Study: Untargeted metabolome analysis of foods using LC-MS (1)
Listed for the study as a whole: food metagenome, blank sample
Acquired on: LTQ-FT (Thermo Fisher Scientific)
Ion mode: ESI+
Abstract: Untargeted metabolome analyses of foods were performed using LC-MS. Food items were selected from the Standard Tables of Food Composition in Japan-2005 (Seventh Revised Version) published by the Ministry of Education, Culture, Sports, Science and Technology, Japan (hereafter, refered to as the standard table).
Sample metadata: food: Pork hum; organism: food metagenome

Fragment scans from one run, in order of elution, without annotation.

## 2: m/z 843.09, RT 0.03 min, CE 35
274.25 1.000

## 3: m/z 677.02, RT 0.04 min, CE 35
568.36 1.000

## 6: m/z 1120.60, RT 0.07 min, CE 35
651.32 1.000 | 786.20 0.235

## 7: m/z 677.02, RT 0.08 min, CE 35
292.83 0.857 | 387.79 1.000

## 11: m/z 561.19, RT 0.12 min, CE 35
142.87 1.000

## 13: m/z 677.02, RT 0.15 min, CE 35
492.33 1.000 | 618.10 0.438

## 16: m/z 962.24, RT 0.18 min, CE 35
292.35 1.000 | 672.11 0.286

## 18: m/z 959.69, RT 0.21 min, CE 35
519.03 1.000 | 549.81 0.521

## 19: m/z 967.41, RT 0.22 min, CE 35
612.13 1.000

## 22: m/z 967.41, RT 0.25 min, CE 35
386.58 1.000

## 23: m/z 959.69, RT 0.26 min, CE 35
848.06 1.000 | 891.36 0.832 | 930.24 0.497

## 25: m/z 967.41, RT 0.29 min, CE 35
738.23 1.000

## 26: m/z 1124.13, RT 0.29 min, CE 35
981.02 1.000 | 1100.75 0.105

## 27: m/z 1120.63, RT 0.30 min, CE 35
408.05 0.250 | 723.01 1.000

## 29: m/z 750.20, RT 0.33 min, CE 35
310.60 0.599 | 717.14 1.000

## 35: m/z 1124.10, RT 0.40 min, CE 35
1081.80 1.000

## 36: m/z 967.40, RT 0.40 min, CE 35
760.46 1.000

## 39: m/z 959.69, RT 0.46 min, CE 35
518.55 1.000 | 751.42 0.529

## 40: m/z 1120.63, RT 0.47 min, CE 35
632.94 0.461 | 873.68 1.000 | 982.70 0.385 | 1101.79 0.078

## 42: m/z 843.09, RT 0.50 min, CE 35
553.85 1.000

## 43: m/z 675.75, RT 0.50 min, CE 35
402.62 1.000 | 639.16 0.448

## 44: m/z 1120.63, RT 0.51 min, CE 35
375.73 1.000 | 617.44 0.152

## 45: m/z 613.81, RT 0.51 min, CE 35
228.45 1.000 | 252.41 0.150

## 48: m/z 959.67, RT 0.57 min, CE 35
488.33 1.000

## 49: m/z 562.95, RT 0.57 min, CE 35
168.01 0.440 | 303.16 0.877 | 497.87 1.000

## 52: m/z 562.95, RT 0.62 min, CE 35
353.97 1.000

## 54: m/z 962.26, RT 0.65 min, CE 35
509.51 0.130 | 794.98 1.000

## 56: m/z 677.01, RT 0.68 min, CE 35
667.78 1.000

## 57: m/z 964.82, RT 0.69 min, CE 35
297.67 1.000

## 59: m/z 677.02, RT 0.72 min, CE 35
572.40 1.000

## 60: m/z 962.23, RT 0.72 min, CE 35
780.16 1.000

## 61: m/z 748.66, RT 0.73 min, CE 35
348.68 1.000 | 745.42 0.704

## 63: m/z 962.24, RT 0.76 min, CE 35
744.76 1.000

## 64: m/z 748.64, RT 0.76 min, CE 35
246.63 0.470 | 280.49 1.000 | 660.31 0.272

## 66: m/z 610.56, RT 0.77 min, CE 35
410.52 1.000

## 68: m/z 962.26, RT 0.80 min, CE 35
271.76 1.000 | 549.58 0.761

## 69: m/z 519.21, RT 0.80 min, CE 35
396.23 1.000

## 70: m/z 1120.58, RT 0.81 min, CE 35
661.45 1.000

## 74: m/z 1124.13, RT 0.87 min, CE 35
790.35 1.000

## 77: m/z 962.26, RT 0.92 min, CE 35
350.53 0.312 | 448.56 1.000

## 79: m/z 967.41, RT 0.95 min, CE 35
702.29 1.000

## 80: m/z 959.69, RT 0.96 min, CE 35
326.80 0.994 | 564.90 1.000

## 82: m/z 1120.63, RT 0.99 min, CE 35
645.65 0.841 | 748.89 1.000 | 985.82 0.196

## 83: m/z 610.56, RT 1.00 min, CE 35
447.40 1.000

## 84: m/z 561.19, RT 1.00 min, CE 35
439.57 0.628 | 522.05 1.000

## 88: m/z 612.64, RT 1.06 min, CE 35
320.92 1.000

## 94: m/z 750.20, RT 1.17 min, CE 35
382.21 1.000 | 420.25 0.283 | 580.70 0.328

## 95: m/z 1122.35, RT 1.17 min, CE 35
390.41 1.000 | 423.34 0.332 | 757.91 0.258

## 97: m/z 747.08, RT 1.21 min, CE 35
286.28 1.000 | 729.15 0.389

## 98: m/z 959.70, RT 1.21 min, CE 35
377.59 1.000

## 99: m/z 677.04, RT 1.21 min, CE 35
412.70 1.000 | 579.93 0.193 | 624.79 0.324
